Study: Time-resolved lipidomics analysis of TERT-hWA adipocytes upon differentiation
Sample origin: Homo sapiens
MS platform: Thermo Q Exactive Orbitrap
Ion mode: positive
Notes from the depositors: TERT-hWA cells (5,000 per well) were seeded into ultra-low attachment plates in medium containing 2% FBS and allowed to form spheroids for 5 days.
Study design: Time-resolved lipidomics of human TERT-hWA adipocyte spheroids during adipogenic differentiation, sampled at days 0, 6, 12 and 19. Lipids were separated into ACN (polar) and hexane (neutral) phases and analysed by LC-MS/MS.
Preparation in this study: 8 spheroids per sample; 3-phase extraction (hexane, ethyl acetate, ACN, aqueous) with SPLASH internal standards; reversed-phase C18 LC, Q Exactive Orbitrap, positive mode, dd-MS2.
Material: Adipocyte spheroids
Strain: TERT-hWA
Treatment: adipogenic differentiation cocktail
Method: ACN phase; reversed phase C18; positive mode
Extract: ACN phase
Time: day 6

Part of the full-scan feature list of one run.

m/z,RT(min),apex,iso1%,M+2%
276.181,7.59,3.8e4,-,-
309.284,7.59,3.2e4,-,-
301.293,7.59,2.5e4,-,-
314.232,7.63,2.7e4,-,-
472.438,7.68,5.7e4,-,-
776.807,7.68,4.4e4,-,-
418.810,7.68,3.0e4,-,-
265.180,7.68,2.9e4,-,-
316.176,7.68,2.9e4,-,-
364.811,7.68,2.8e4,-,-
439.872,7.72,2.9e4,-,-
283.191,7.72,2.9e4,-,-
296.207,7.72,2.5e4,-,-
364.306,7.72,2.4e4,-,-
752.523,7.77,6.7e4,-,-
385.154,7.77,3.2e4,-,-
256.155,7.77,2.7e4,-,-
307.190,7.81,4.2e4,-,-
421.889,7.81,3.3e4,-,-
266.139,7.81,2.5e4,-,-
728.523,7.85,6.8e4,51,-
271.154,7.85,2.6e4,-,-
332.916,7.90,4.2e4,-,-
538.800,7.90,3.7e4,-,-
283.226,7.90,3.1e4,-,-
311.184,7.90,3.1e4,-,-
902.753,7.90,3.1e4,-,-
476.906,7.90,3.0e4,-,-
292.212,7.90,3.0e4,-,-
281.165,7.90,2.7e4,-,-
912.781,7.90,2.5e4,-,-
499.319,7.94,1.5e5,37,-
463.319,7.94,8.2e4,-,-
852.561,7.94,7.4e4,-,-
406.244,7.94,3.5e4,-,-
702.537,7.94,3.2e4,-,-
400.233,7.94,2.9e4,-,-
448.437,7.99,5.2e4,-,-
716.524,7.99,3.8e4,-,-
280.212,7.99,2.7e4,-,-
259.152,7.99,2.6e4,-,-
272.945,7.99,2.6e4,-,-
288.254,7.99,2.4e4,-,-
497.258,7.99,2.4e4,-,-
907.532,8.03,4.7e4,-,-
310.913,8.03,3.9e4,-,-
253.216,8.03,3.4e4,-,-
399.250,8.03,3.2e4,-,-
365.346,8.03,2.9e4,-,-
325.200,8.03,2.8e4,-,-
294.192,8.03,2.8e4,-,-
281.211,8.03,2.4e4,-,-
278.269,8.08,3.6e4,-,-
309.168,8.08,2.7e4,-,-
284.222,8.08,2.5e4,-,-
330.300,8.08,2.5e4,-,-
573.850,8.16,7.4e4,-,-
787.841,8.16,2.6e4,-,-
537.356,8.21,9.1e4,-,-
694.460,8.21,7.4e4,-,-
271.033,8.21,6.6e4,-,-
536.166,8.21,5.7e4,-,-
462.147,8.21,5.0e4,-,-
468.891,8.21,3.3e4,-,-
327.178,8.21,3.2e4,-,-
777.812,8.21,3.2e4,-,-
316.176,8.21,3.1e4,-,-
672.778,8.21,3.1e4,-,-
563.822,8.21,3.0e4,-,-
350.822,8.21,2.8e4,-,-
804.554,8.25,1.4e5,53,-
734.497,8.25,1.2e5,44,-
548.829,8.25,7.8e4,-,-
393.339,8.25,6.6e4,-,-
694.833,8.25,5.6e4,-,-
269.075,8.25,5.2e4,-,-
475.379,8.25,4.8e4,-,-
560.423,8.25,3.6e4,-,-
964.786,8.25,3.5e4,-,-
760.513,8.25,3.0e4,-,-
271.153,8.25,2.5e4,-,-
297.169,8.25,2.5e4,-,-
684.804,8.30,5.2e4,-,-
818.782,8.30,4.8e4,-,-
719.854,8.30,4.0e4,-,-
567.892,8.30,4.0e4,-,-
427.847,8.30,3.5e4,-,-
483.291,8.30,3.1e4,-,-
436.400,8.30,2.7e4,-,-
582.863,8.30,2.7e4,-,-
480.159,8.30,2.6e4,-,-
572.847,8.34,9.6e4,-,-
497.361,8.34,5.1e4,-,-
408.919,8.34,4.2e4,-,-
337.235,8.34,4.1e4,-,-
606.788,8.34,3.3e4,-,-
830.808,8.34,2.9e4,-,-
330.228,8.34,2.7e4,-,-
371.101,8.39,3.5e4,-,-
320.243,8.39,3.2e4,-,-
820.779,8.39,2.9e4,-,-
385.154,8.43,3.1e4,-,-
330.191,8.43,2.6e4,-,-
381.342,8.43,2.5e4,-,-
852.560,8.47,1.0e5,-,-
830.576,8.47,1.0e5,-,-
752.791,8.47,4.5e4,-,-
576.466,8.52,1.1e5,-,-
283.191,8.52,2.9e4,-,-
724.507,8.56,9.6e4,-,-
709.826,8.56,4.3e4,-,-
820.508,8.61,1.0e5,57,-
679.449,8.61,7.2e4,-,-
569.386,8.61,7.0e4,-,-
803.543,8.61,5.8e4,-,-
696.476,8.61,5.5e4,-,-
723.542,8.61,3.7e4,-,-
330.264,8.61,3.6e4,-,-
794.492,8.65,3.2e4,-,-
309.284,8.65,3.0e4,-,-
404.410,8.69,4.3e4,-,-
393.288,8.69,4.1e4,-,-
311.184,8.69,2.8e4,-,-
281.136,8.69,2.6e4,-,-
787.619,8.74,1.1e5,-,-
874.558,8.74,9.8e4,44,-
990.488,8.74,7.4e4,-,-
844.484,8.74,7.2e4,-,-
738.507,8.74,7.0e4,-,-
569.542,8.74,6.4e4,-,-
777.539,8.74,5.3e4,-,-
420.260,8.74,4.2e4,-,-
404.265,8.74,4.0e4,-,-
340.212,8.74,3.6e4,-,-
308.207,8.74,3.0e4,-,-
279.180,8.74,2.6e4,-,-
408.260,8.74,2.6e4,-,-
922.501,8.78,1.2e5,37,-
778.537,8.78,7.3e4,-,-
350.218,8.78,5.4e4,-,-
763.537,8.78,5.1e4,-,-
662.476,8.78,4.7e4,-,-
314.232,8.78,3.3e4,-,-
330.300,8.78,3.2e4,-,-
480.158,8.78,3.1e4,-,-
381.341,8.78,2.6e4,-,-
292.212,8.83,3.2e4,-,-
414.313,8.83,2.8e4,-,-
904.592,8.87,5.6e4,-,-
271.227,8.87,3.3e4,-,-
326.254,8.87,3.2e4,-,-
253.216,8.92,4.0e4,-,-
328.248,8.92,3.3e4,-,-
281.165,8.92,2.9e4,-,-
792.577,8.96,6.1e4,-,-
481.473,8.96,6.0e4,-,-
295.227,8.96,3.9e4,-,-
309.131,8.96,3.2e4,-,-
307.304,8.96,2.8e4,-,-
309.168,9.00,3.3e4,-,-
319.285,9.00,3.2e4,-,-
880.592,9.05,5.9e4,-,-
499.289,9.05,5.2e4,-,-
802.536,9.05,4.9e4,-,-
538.800,9.05,3.2e4,-,-
495.834,9.05,3.1e4,-,-
606.788,9.05,2.9e4,-,-
641.838,9.09,5.6e4,-,-
793.541,9.09,5.1e4,-,-
421.889,9.09,2.9e4,-,-
536.803,9.09,2.9e4,-,-
416.813,9.14,3.4e4,-,-
427.847,9.14,2.8e4,-,-
764.521,9.18,4.9e4,-,-
369.189,9.18,3.8e4,-,-
688.523,9.18,3.5e4,-,-
297.169,9.18,2.8e4,-,-
692.523,9.22,1.4e5,44,-
627.536,9.22,1.2e5,-,-
931.530,9.22,8.7e4,-,-
738.508,9.22,8.6e4,-,-
887.565,9.22,8.5e4,-,-
768.554,9.22,5.4e4,-,-
268.176,9.22,4.5e4,-,-
399.251,9.22,3.5e4,-,-
402.825,9.22,3.4e4,-,-
652.450,9.27,7.6e4,-,-
794.571,9.27,4.8e4,-,-
740.522,9.27,4.6e4,-,-
629.372,9.27,3.8e4,-,-
714.507,9.27,3.5e4,-,-
804.549,9.27,3.2e4,-,-
283.116,9.31,3.0e4,-,-
482.288,9.31,3.0e4,-,-
252.181,9.36,3.3e4,-,-
366.264,9.36,2.8e4,-,-
719.571,9.40,1.3e5,50,-
788.544,9.40,7.9e4,-,-
651.867,9.40,5.1e4,-,-
286.274,9.40,4.0e4,-,-
